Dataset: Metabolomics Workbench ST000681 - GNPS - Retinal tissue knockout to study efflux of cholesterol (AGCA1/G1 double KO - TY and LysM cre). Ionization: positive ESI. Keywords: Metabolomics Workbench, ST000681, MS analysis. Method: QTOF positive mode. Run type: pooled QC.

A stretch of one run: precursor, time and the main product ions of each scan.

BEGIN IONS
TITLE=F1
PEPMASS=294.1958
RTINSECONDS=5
57.0764 6
87.0468 5
115.0756 4
147.1231 2
161.0944 19
203.1141 2
216.1254 2
221.1165 13
231.1525 6
231.1682 3
234.1536 3
248.1523 6
249.1712 9
253.1869 2
259.1165 2
266.1590 100
266.1902 4
271.1572 2
271.2172 7
277.1561 8
288.1409 27
288.1609 3
END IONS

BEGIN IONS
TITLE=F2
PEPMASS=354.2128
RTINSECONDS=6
59.0504 2
87.0442 2
88.0783 2
98.0621 2
99.0451 1
133.0925 2
161.0945 2
175.1330 2
221.1210 1
227.0486 2
242.0727 4
249.1715 2
266.1579 12
270.1057 3
271.2252 1
288.1484 4
309.2324 2
315.1214 4
315.1624 90
336.1967 2
337.2212 5
354.2123 100
END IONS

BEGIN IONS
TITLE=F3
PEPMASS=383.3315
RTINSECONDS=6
221.1172 1
231.1652 2
242.0679 5
266.1565 5
266.1702 2
270.1080 2
288.1389 5
301.1402 11
315.1113 2
315.1633 53
336.2048 3
337.2158 5
353.0915 2
354.2132 100
354.2679 2
383.3312 37
END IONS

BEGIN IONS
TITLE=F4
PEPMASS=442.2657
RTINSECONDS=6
59.0526 1
175.1322 2
233.1737 1
266.1618 2
288.1427 1
301.1423 3
309.2246 1
315.1619 13
337.2213 1
354.2118 22
383.3317 16
424.2519 2
425.3141 7
442.2644 100
END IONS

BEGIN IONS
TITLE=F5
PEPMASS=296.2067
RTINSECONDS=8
59.0509 2
87.0438 1
121.0286 4
149.0230 100
184.0165 1
205.0847 13
251.1202 1
251.1847 4
251.2361 2
279.1613 12
296.2054 1
END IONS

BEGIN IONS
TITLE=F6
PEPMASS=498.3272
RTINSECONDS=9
59.0526 2
115.0745 2
157.1165 1
159.0668 1
173.1210 2
203.1220 1
231.1498 1
233.1794 1
261.1674 2
279.1543 1
279.1743 2
301.1407 100
313.2052 1
327.1758 1
393.2599 3
396.2615 13
396.3007 2
405.2809 1
410.2072 2
410.2746 26
410.3193 2
498.3205 6
END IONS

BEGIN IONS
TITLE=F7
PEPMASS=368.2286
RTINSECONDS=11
59.0523 6
87.0439 4
88.1136 15
89.1154 6
101.0597 24
159.0666 4
174.9915 10
176.9893 6
177.1073 6
183.0631 5
203.1413 4
217.1447 6
229.1086 6
251.0002 6
252.9979 7
329.0028 10
329.0934 22
329.1584 37
329.1930 100
351.2013 5
351.2384 75
368.2245 9
END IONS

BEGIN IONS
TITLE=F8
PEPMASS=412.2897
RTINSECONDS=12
59.0524 21
87.0434 11
149.0267 5
175.1320 14
195.1200 15
203.1256 13
233.1750 7
251.0490 17
329.1897 14
338.9678 7
351.2332 25
363.2207 5
363.3101 13
367.2630 4
368.1883 8
368.2652 11
380.1516 4
380.2314 18
380.2655 39
380.3335 10
395.2669 63
412.2884 100
END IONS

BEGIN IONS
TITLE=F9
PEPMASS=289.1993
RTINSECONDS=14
59.0639 37
88.1164 13
123.1215 9
128.9506 17
169.0413 12
187.1224 10
199.0154 17
199.0937 20
201.1171 22
201.1592 31
226.1798 27
243.0514 10
243.0860 25
243.1199 100
243.1834 16
243.2034 13
244.8362 10
247.0672 9
271.1316 10
272.1179 10
272.1516 28
272.2304 30
END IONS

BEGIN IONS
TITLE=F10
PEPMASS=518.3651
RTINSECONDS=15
159.0647 100
175.1313 4
177.1150 4
217.1443 6
233.1735 4
240.1480 5
243.1540 4
265.2486 5
289.0950 4
289.1205 6
289.1428 4
313.2745 6
381.3005 76
409.2801 74
426.2216 3
426.2637 22
426.3040 93
426.3706 4
426.3966 5
441.3239 30
483.3715 9
501.3279 9
END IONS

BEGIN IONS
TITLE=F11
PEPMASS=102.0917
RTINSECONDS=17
57.0704 1
58.0649 2
60.0436 100
60.0801 30
END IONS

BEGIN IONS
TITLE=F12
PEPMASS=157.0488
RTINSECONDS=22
55.0561 1
65.0415 7
69.0344 1
83.0522 1
93.0328 2
96.9219 5
97.0280 9
98.9188 4
111.0453 2
121.0275 10
132.0762 100
132.1401 3
139.0404 8
139.0845 1
139.1074 1
157.0490 22
END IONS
